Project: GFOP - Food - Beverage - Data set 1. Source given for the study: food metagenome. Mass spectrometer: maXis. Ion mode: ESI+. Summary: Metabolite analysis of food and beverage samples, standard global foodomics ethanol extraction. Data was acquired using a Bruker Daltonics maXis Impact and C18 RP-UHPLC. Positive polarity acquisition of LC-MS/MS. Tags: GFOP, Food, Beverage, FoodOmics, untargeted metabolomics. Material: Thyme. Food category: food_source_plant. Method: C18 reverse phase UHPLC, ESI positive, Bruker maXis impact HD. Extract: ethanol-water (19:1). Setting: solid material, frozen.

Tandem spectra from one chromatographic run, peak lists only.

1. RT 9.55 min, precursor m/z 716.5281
| m/z | relative abundance |
| --- | --- |
| 95.0848 | 4.1 |
| 239.2358 | 7.8 |
| 263.2381 | 4.4 |
| 306.2768 | 5.0 |
| 313.2775 | 5.1 |
| 337.2737 | 5.6 |
| 573.5042 | 4.2 |
| 575.5052 | 100.0 |
| 576.5082 | 47.6 |
| 577.5143 | 6.8 |

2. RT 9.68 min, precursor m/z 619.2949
| m/z | relative abundance |
| --- | --- |
| 460.2265 | 5.3 |
| 461.2349 | 7.3 |
| 533.2578 | 5.7 |
| 540.0079 | 9.2 |
| 561.2888 | 100.0 |
| 562.2916 | 33.8 |
| 563.2933 | 4.9 |
| 593.2799 | 14.4 |
| 594.2816 | 5.2 |
| 619.2941 | 5.7 |

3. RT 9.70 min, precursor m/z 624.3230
| m/z | relative abundance |
| --- | --- |
| 561.2924 | 34.9 |
| 562.2953 | 15.3 |
| 593.2834 | 5.6 |
| 621.3146 | 100.0 |
| 622.3174 | 78.4 |

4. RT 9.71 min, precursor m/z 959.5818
| m/z | relative abundance |
| --- | --- |
| 335.2605 | 4.2 |
| 336.2655 | 3.5 |
| 561.2866 | 3.1 |
| 621.3124 | 7.9 |
| 622.3209 | 5.2 |
| 643.2972 | 15.5 |
| 644.2961 | 8.9 |
| 681.3521 | 6.0 |
| 682.3582 | 2.5 |
| 959.5784 | 100.0 |

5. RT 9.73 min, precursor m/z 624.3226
| m/z | relative abundance |
| --- | --- |
| 561.2921 | 37.7 |
| 562.2950 | 16.2 |
| 593.2829 | 6.1 |
| 621.3143 | 100.0 |
| 622.3170 | 81.3 |

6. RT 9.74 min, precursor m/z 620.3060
| m/z | relative abundance |
| --- | --- |
| 460.2298 | 5.5 |
| 461.2376 | 6.8 |
| 533.2610 | 6.0 |
| 561.2924 | 100.0 |
| 562.2950 | 34.4 |
| 563.2979 | 6.1 |
| 575.2717 | 4.0 |
| 593.2833 | 16.0 |
| 594.2867 | 5.3 |

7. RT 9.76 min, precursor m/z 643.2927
| m/z | relative abundance |
| --- | --- |
| 515.3712 | 1.3 |
| 539.2558 | 1.5 |
| 640.4089 | 2.6 |
| 640.9136 | 1.8 |
| 641.3876 | 1.1 |
| 643.2925 | 100.0 |

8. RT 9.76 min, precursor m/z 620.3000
| m/z | relative abundance |
| --- | --- |
| 460.2270 | 6.0 |
| 461.2354 | 7.1 |
| 533.2583 | 6.4 |
| 561.2894 | 100.0 |
| 562.2921 | 34.8 |
| 563.2949 | 5.9 |
| 575.2694 | 4.1 |
| 593.2803 | 15.5 |
| 594.2839 | 5.1 |

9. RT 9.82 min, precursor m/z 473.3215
| m/z | relative abundance |
| --- | --- |
| 249.0677 | 19.2 |
| 305.1311 | 51.9 |
| 306.1356 | 10.6 |
| 361.1951 | 100.0 |
| 362.1977 | 26.9 |
| 417.2593 | 19.3 |
| 418.2598 | 6.1 |
| 473.3220 | 5.7 |

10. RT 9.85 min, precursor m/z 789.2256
| m/z | relative abundance |
| --- | --- |
| 184.0741 | 80.9 |
| 185.0766 | 7.1 |
| 335.2624 | 4.7 |
| 561.2899 | 16.4 |
| 621.3082 | 100.0 |
| 622.3124 | 47.7 |
| 623.3145 | 11.1 |
| 659.6054 | 5.1 |
| 660.5976 | 5.1 |
| 664.6317 | 4.6 |

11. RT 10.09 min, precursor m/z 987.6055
| m/z | relative abundance |
| --- | --- |
| 335.2646 | 3.8 |
| 681.3507 | 4.7 |
| 987.6055 | 100.0 |

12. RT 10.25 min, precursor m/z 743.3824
| m/z | relative abundance |
| --- | --- |
| 547.2360 | 82.4 |
| 548.2385 | 31.7 |
| 571.4736 | 30.4 |
| 572.4762 | 11.1 |
| 579.2656 | 9.5 |
| 599.5035 | 13.9 |
| 606.2489 | 41.1 |
| 607.2553 | 100.0 |
| 608.2596 | 34.3 |
| 743.3805 | 30.4 |

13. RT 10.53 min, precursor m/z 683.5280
| m/z | relative abundance |
| --- | --- |
| 179.1437 | 7.9 |
| 303.2681 | 9.1 |
| 331.2638 | 100.0 |
| 332.2681 | 26.1 |
| 333.2783 | 9.3 |
| 335.2585 | 16.5 |
| 349.2733 | 6.4 |
| 405.3008 | 10.0 |
| 406.3035 | 4.5 |
| 683.5268 | 54.8 |

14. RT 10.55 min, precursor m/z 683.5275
| m/z | relative abundance |
| --- | --- |
| 179.1448 | 11.2 |
| 303.2701 | 14.3 |
| 331.2633 | 100.0 |
| 332.2668 | 20.1 |
| 333.2773 | 15.4 |
| 335.2586 | 13.9 |
| 336.2649 | 9.6 |
| 405.3034 | 9.9 |
| 571.4775 | 11.1 |
| 683.5278 | 38.7 |

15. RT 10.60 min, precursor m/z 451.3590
| m/z | relative abundance |
| --- | --- |
| 171.0829 | 11.5 |
| 185.0981 | 20.5 |
| 187.0770 | 100.0 |
| 188.0775 | 9.6 |
| 197.0986 | 12.5 |
| 199.0740 | 14.8 |
| 209.0942 | 12.8 |
| 213.0854 | 14.4 |
| 449.1990 | 20.6 |
| 451.3537 | 20.8 |

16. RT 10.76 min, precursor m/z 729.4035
| m/z | relative abundance |
| --- | --- |
| 533.2567 | 40.8 |
| 534.2599 | 14.5 |
| 592.2702 | 42.4 |
| 593.2776 | 100.0 |
| 594.2812 | 35.4 |
| 595.2845 | 6.4 |
| 729.4036 | 66.1 |

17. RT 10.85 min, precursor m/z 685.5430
| m/z | relative abundance |
| --- | --- |
| 179.1418 | 6.1 |
| 303.2668 | 12.6 |
| 331.2641 | 100.0 |
| 332.2644 | 24.3 |
| 333.2760 | 7.3 |
| 337.2737 | 16.7 |
| 349.2740 | 4.5 |
| 405.3045 | 10.1 |
| 685.5432 | 56.4 |

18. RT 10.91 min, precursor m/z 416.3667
| m/z | relative abundance |
| --- | --- |
| 122.0737 | 6.8 |
| 150.0673 | 28.0 |
| 151.0767 | 100.0 |
| 152.0800 | 9.6 |
| 191.1082 | 23.5 |
| 414.3272 | 5.5 |
| 416.3675 | 28.0 |

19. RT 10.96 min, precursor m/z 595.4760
| m/z | relative abundance |
| --- | --- |
| 95.0843 | 10.5 |
| 262.2553 | 26.9 |
| 263.2385 | 8.8 |
| 280.2655 | 20.0 |
| 313.2753 | 34.9 |
| 314.2753 | 8.5 |
| 337.2772 | 20.3 |
| 533.2567 | 18.5 |
| 580.5352 | 12.4 |
| 593.2789 | 100.0 |

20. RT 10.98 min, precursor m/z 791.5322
| m/z | relative abundance |
| --- | --- |
| 315.2843 | 1.2 |
| 511.2892 | 8.0 |
| 512.2886 | 2.1 |
| 535.2918 | 11.3 |
| 536.2955 | 3.7 |
| 615.5032 | 3.7 |
| 616.5013 | 1.5 |
| 667.5321 | 1.2 |
| 789.5517 | 12.3 |
| 791.5312 | 100.0 |

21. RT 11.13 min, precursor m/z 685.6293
| m/z | relative abundance |
| --- | --- |
| 384.3278 | 66.7 |
| 385.3329 | 16.0 |
| 386.3463 | 100.0 |
| 387.3488 | 29.7 |
| 401.3556 | 22.6 |
| 403.3672 | 17.8 |
| 513.2599 | 10.0 |
| 569.3163 | 16.2 |
| 667.6156 | 18.9 |
| 668.6248 | 12.4 |

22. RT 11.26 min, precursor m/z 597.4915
| m/z | relative abundance |
| --- | --- |
| 121.1034 | 20.7 |
| 135.1167 | 18.2 |
| 147.1176 | 16.6 |
| 264.2714 | 17.5 |
| 282.2840 | 19.8 |
| 300.2933 | 20.7 |
| 564.5419 | 15.2 |
| 582.5542 | 20.9 |
| 594.2816 | 16.8 |
| 597.4938 | 100.0 |

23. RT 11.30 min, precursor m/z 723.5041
| m/z | relative abundance |
| --- | --- |
| 148.9983 | 28.6 |
| 261.2204 | 10.7 |
| 337.2771 | 11.2 |
| 577.5237 | 9.9 |
| 597.4918 | 100.0 |
| 598.4926 | 32.5 |
| 599.5021 | 31.8 |
| 600.5102 | 11.3 |
| 721.4873 | 10.0 |
| 723.4991 | 11.6 |

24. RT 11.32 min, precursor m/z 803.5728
| m/z | relative abundance |
| --- | --- |
| 335.2659 | 0.8 |
| 341.3116 | 0.9 |
| 497.3180 | 1.0 |
| 519.2967 | 9.1 |
| 520.2987 | 2.0 |
| 525.3445 | 3.9 |
| 526.3464 | 1.1 |
| 800.4843 | 0.9 |
| 801.4934 | 0.8 |
| 803.5717 | 100.0 |

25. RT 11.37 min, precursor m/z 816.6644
| m/z | relative abundance |
| --- | --- |
| 262.2546 | 24.3 |
| 280.2652 | 32.0 |
| 298.2771 | 18.8 |
| 356.3571 | 9.1 |
| 618.5902 | 13.6 |
| 619.5877 | 8.8 |
| 636.5976 | 100.0 |
| 637.6017 | 46.9 |
| 654.6088 | 59.0 |
| 655.6132 | 20.0 |

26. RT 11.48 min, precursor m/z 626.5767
| m/z | relative abundance |
| --- | --- |
| 262.2564 | 6.5 |
| 280.2644 | 9.8 |
| 478.9975 | 5.2 |
| 541.0134 | 11.8 |
| 590.5569 | 5.4 |
| 608.5656 | 11.1 |
| 623.0362 | 100.0 |
| 623.3807 | 12.5 |
| 624.0393 | 37.8 |
| 624.3824 | 7.7 |

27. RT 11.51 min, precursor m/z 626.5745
| m/z | relative abundance |
| --- | --- |
| 262.2552 | 20.0 |
| 263.2393 | 9.7 |
| 280.2663 | 33.7 |
| 281.2702 | 9.1 |
| 298.2748 | 23.3 |
| 541.0126 | 13.4 |
| 608.5668 | 47.1 |
| 609.5688 | 24.2 |
| 623.0359 | 100.0 |
| 624.0383 | 43.6 |

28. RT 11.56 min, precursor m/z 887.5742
| m/z | relative abundance |
| --- | --- |
| 531.2445 | 7.6 |
| 591.2648 | 100.0 |
| 592.2692 | 44.5 |
| 593.2714 | 8.8 |
| 608.2701 | 15.8 |
| 609.2748 | 52.4 |
| 610.2808 | 18.0 |
| 869.5645 | 12.9 |
| 870.5674 | 6.5 |
| 887.5756 | 39.6 |

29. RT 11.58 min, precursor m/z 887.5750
| m/z | relative abundance |
| --- | --- |
| 549.2563 | 10.0 |
| 591.2654 | 100.0 |
| 592.2693 | 45.8 |
| 593.2719 | 9.3 |
| 608.2673 | 17.6 |
| 609.2734 | 54.2 |
| 610.2791 | 18.4 |
| 869.5651 | 14.6 |
| 870.5699 | 9.2 |
| 887.5749 | 45.2 |

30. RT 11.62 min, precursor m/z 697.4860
| m/z | relative abundance |
| --- | --- |
| 135.1191 | 7.2 |
| 183.0423 | 13.5 |
| 261.2229 | 6.1 |
| 311.2646 | 9.9 |
| 313.2776 | 9.0 |
| 317.2520 | 6.3 |
| 571.4752 | 100.0 |
| 572.4786 | 31.1 |
| 573.4899 | 14.3 |
| 575.5063 | 8.5 |

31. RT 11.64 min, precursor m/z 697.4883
| m/z | relative abundance |
| --- | --- |
| 135.1198 | 6.9 |
| 183.0430 | 8.7 |
| 261.2267 | 9.3 |
| 311.2605 | 11.4 |
| 313.2755 | 7.7 |
| 317.2467 | 8.1 |
| 335.2594 | 9.4 |
| 571.4764 | 100.0 |
| 572.4810 | 47.6 |
| 575.5022 | 9.2 |

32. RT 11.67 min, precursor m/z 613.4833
| m/z | relative abundance |
| --- | --- |
| 313.2769 | 8.0 |
| 335.2620 | 7.6 |
| 336.2669 | 4.6 |
| 611.3941 | 5.5 |
| 613.4840 | 100.0 |

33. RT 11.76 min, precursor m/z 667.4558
| m/z | relative abundance |
| --- | --- |
| 496.3377 | 2.7 |
| 667.4543 | 100.0 |

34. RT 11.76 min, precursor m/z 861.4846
| m/z | relative abundance |
| --- | --- |
| 583.2607 | 5.0 |
| 584.2614 | 1.8 |
| 603.2877 | 2.0 |
| 605.2426 | 6.2 |
| 606.2343 | 1.6 |
| 637.4882 | 3.9 |
| 639.4977 | 1.6 |
| 859.4901 | 2.2 |
| 861.4835 | 100.0 |

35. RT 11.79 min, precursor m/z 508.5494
| m/z | relative abundance |
| --- | --- |
| 95.0880 | 3.6 |
| 284.2978 | 4.0 |
| 508.5490 | 100.0 |

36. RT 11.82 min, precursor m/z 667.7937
| m/z | relative abundance |
| --- | --- |
| 440.2074 | 19.1 |
| 495.2719 | 24.6 |
| 496.2729 | 60.5 |
| 497.2727 | 17.4 |
| 551.3292 | 14.1 |
| 552.3367 | 58.6 |
| 608.3940 | 34.7 |
| 609.4027 | 11.7 |
| 664.4659 | 18.3 |
| 667.7932 | 100.0 |

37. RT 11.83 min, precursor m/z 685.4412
| m/z | relative abundance |
| --- | --- |
| 665.4672 | 0.5 |
| 685.4411 | 100.0 |

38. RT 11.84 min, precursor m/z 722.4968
| m/z | relative abundance |
| --- | --- |
| 495.2687 | 46.1 |
| 496.2726 | 13.4 |
| 551.3323 | 62.6 |
| 552.3369 | 22.8 |
| 607.3955 | 69.5 |
| 608.3989 | 31.8 |
| 663.4587 | 55.8 |
| 664.4632 | 26.1 |
| 685.4404 | 100.0 |
| 686.4453 | 27.5 |

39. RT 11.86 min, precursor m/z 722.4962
| m/z | relative abundance |
| --- | --- |
| 495.2695 | 48.1 |
| 496.2732 | 13.7 |
| 551.3324 | 58.9 |
| 552.3350 | 21.7 |
| 607.3963 | 60.1 |
| 608.4003 | 28.5 |
| 663.4586 | 45.5 |
| 664.4622 | 22.6 |
| 685.4415 | 100.0 |
| 686.4455 | 30.6 |

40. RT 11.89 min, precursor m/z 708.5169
| m/z | relative abundance |
| --- | --- |
| 134.9828 | 13.3 |
| 495.2723 | 54.2 |
| 496.2682 | 16.6 |
| 551.3339 | 100.0 |
| 552.3358 | 20.3 |
| 599.5066 | 10.7 |
| 607.3950 | 89.1 |
| 608.4021 | 36.2 |
| 663.4583 | 82.9 |
| 664.4592 | 41.1 |

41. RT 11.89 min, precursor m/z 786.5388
| m/z | relative abundance |
| --- | --- |
| 123.0924 | 20.4 |
| 124.0877 | 100.0 |
| 125.0839 | 52.4 |
| 127.0884 | 6.9 |
| 495.2717 | 14.0 |
| 551.3306 | 21.3 |
| 552.3361 | 9.4 |
| 607.3950 | 18.5 |
| 663.4567 | 16.0 |
| 664.4590 | 9.0 |

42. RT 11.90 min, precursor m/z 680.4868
| m/z | relative abundance |
| --- | --- |
| 365.1375 | 47.4 |
| 495.2708 | 83.9 |
| 551.3320 | 100.0 |
| 552.3375 | 31.5 |
| 607.3904 | 82.6 |
| 608.4015 | 47.4 |
| 663.4543 | 57.7 |
| 664.4600 | 26.2 |
| 677.4113 | 55.8 |
| 678.4294 | 32.4 |

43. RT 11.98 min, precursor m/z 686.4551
| m/z | relative abundance |
| --- | --- |
| 423.2671 | 4.7 |
| 573.4963 | 4.4 |
| 670.7868 | 8.7 |
| 684.4500 | 4.8 |
| 686.4564 | 100.0 |

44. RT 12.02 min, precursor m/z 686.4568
| m/z | relative abundance |
| --- | --- |
| 438.2911 | 4.9 |
| 452.2851 | 6.2 |
| 615.5053 | 12.5 |
| 616.4994 | 5.8 |
| 670.7842 | 15.3 |
| 686.4560 | 100.0 |

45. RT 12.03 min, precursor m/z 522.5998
| m/z | relative abundance |
| --- | --- |
| 381.3307 | 6.2 |
| 520.5129 | 4.2 |
| 520.5460 | 4.7 |
| 522.6032 | 100.0 |

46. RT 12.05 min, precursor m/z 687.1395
| m/z | relative abundance |
| --- | --- |
| 438.2901 | 4.5 |
| 615.5003 | 6.0 |
| 616.4975 | 13.5 |
| 685.4383 | 31.3 |
| 687.1375 | 100.0 |

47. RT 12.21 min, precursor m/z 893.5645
| m/z | relative abundance |
| --- | --- |
| 539.2467 | 100.0 |
| 540.2499 | 36.1 |
| 541.2542 | 7.5 |
| 614.2566 | 4.4 |
| 615.2635 | 28.0 |
| 616.2645 | 11.5 |
| 893.5656 | 32.5 |

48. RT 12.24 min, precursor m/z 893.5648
| m/z | relative abundance |
| --- | --- |
| 539.2474 | 100.0 |
| 540.2507 | 30.2 |
| 541.2514 | 7.7 |
| 615.2632 | 25.4 |
| 616.2674 | 10.5 |
| 893.5621 | 35.1 |

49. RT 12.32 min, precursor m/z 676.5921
| m/z | relative abundance |
| --- | --- |
| 365.1366 | 2.7 |
| 676.5912 | 100.0 |

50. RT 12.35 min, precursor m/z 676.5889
| m/z | relative abundance |
| --- | --- |
| 337.1042 | 3.9 |
| 365.1385 | 8.9 |
| 676.5906 | 100.0 |

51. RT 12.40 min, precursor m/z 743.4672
| m/z | relative abundance |
| --- | --- |
| 148.9981 | 100.0 |
| 167.0082 | 8.7 |
| 465.2396 | 17.2 |
| 595.4755 | 32.3 |
| 596.4797 | 12.5 |
| 597.4840 | 5.8 |
| 617.4584 | 84.8 |
| 618.4614 | 36.8 |
| 619.4641 | 8.3 |
| 743.4667 | 87.9 |

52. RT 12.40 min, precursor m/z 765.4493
| m/z | relative abundance |
| --- | --- |
| 101.0721 | 4.2 |
| 170.9787 | 6.8 |
| 323.1990 | 12.6 |
| 465.2435 | 10.7 |
| 487.2192 | 9.5 |
| 488.2218 | 2.4 |
| 595.4760 | 4.5 |
| 596.4764 | 2.6 |
| 763.4920 | 2.3 |
| 765.4487 | 100.0 |

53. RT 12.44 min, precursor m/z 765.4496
| m/z | relative abundance |
| --- | --- |
| 170.9808 | 4.4 |
| 323.1971 | 15.1 |
| 465.2394 | 14.7 |
| 466.2531 | 2.6 |
| 487.2207 | 9.6 |
| 488.2197 | 2.7 |
| 595.4763 | 6.2 |
| 596.4761 | 3.7 |
| 763.4888 | 2.5 |
| 765.4483 | 100.0 |

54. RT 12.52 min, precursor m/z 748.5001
| m/z | relative abundance |
| --- | --- |
| 148.9977 | 100.0 |
| 467.2483 | 12.8 |
| 597.4834 | 12.5 |
| 599.5062 | 19.1 |
| 618.4640 | 13.8 |
| 619.4602 | 35.1 |
| 621.4850 | 58.5 |
| 622.4927 | 18.3 |
| 745.4716 | 43.3 |
| 748.5002 | 23.5 |

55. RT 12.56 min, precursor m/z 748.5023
| m/z | relative abundance |
| --- | --- |
| 148.9980 | 100.0 |
| 467.2558 | 10.9 |
| 599.5060 | 17.5 |
| 600.5085 | 9.5 |
| 618.4570 | 13.3 |
| 619.4619 | 22.0 |
| 621.4869 | 48.0 |
| 622.4909 | 18.8 |
| 745.4703 | 26.1 |
| 748.5026 | 23.8 |

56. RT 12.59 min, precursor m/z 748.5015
| m/z | relative abundance |
| --- | --- |
| 148.9981 | 100.0 |
| 167.0083 | 10.2 |
| 467.2556 | 12.6 |
| 597.4825 | 10.1 |
| 599.5072 | 20.1 |
| 619.4643 | 20.4 |
| 621.4895 | 58.1 |
| 622.4924 | 17.4 |
| 745.4722 | 31.3 |
| 748.5012 | 28.1 |

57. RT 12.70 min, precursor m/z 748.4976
| m/z | relative abundance |
| --- | --- |
| 148.9982 | 100.0 |
| 167.0078 | 7.4 |
| 467.2550 | 11.9 |
| 599.5065 | 20.7 |
| 600.5084 | 7.6 |
| 619.4641 | 16.7 |
| 621.4866 | 50.2 |
| 622.4919 | 20.3 |
| 745.4751 | 18.8 |
| 748.5008 | 20.9 |

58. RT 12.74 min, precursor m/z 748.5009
| m/z | relative abundance |
| --- | --- |
| 148.9976 | 100.0 |
| 167.0088 | 9.6 |
| 467.2549 | 18.7 |
| 599.5040 | 24.8 |
| 600.5080 | 9.5 |
| 619.4648 | 21.1 |
| 621.4861 | 66.1 |
| 622.4921 | 23.6 |
| 745.4741 | 19.3 |
| 748.4918 | 26.7 |

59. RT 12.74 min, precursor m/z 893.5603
| m/z | relative abundance |
| --- | --- |
| 539.2434 | 100.0 |
| 540.2482 | 38.7 |
| 541.2542 | 5.9 |
| 583.2327 | 6.8 |
| 615.2600 | 46.2 |
| 616.2636 | 23.7 |
| 893.5590 | 87.9 |

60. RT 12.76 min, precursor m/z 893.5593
| m/z | relative abundance |
| --- | --- |
| 539.2435 | 100.0 |
| 540.2457 | 33.6 |
| 541.2463 | 9.0 |
| 583.2362 | 4.9 |
| 614.2512 | 5.5 |
| 615.2591 | 53.1 |
| 616.2608 | 20.6 |
| 617.2706 | 4.1 |
| 893.5576 | 77.6 |

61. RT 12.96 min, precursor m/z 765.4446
| m/z | relative abundance |
| --- | --- |
| 170.9809 | 6.0 |
| 323.1948 | 13.4 |
| 465.2382 | 8.6 |
| 487.2245 | 16.8 |
| 489.2326 | 3.5 |
| 595.4844 | 6.2 |
| 765.4458 | 100.0 |

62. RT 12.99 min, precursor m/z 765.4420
| m/z | relative abundance |
| --- | --- |
| 170.9757 | 5.5 |
| 323.1940 | 14.4 |
| 325.2149 | 3.6 |
| 465.2361 | 8.4 |
| 466.2420 | 4.7 |
| 487.2196 | 15.3 |
| 595.4750 | 8.1 |
| 596.4761 | 5.4 |
| 763.4819 | 3.6 |
| 765.4454 | 100.0 |

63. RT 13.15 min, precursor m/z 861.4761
| m/z | relative abundance |
| --- | --- |
| 283.0167 | 1.2 |
| 583.2543 | 5.6 |
| 584.2595 | 1.6 |
| 605.2362 | 5.3 |
| 606.2414 | 2.0 |
| 607.2454 | 1.6 |
| 637.4816 | 3.7 |
| 638.4826 | 1.9 |
| 639.4941 | 2.4 |
| 861.4778 | 100.0 |
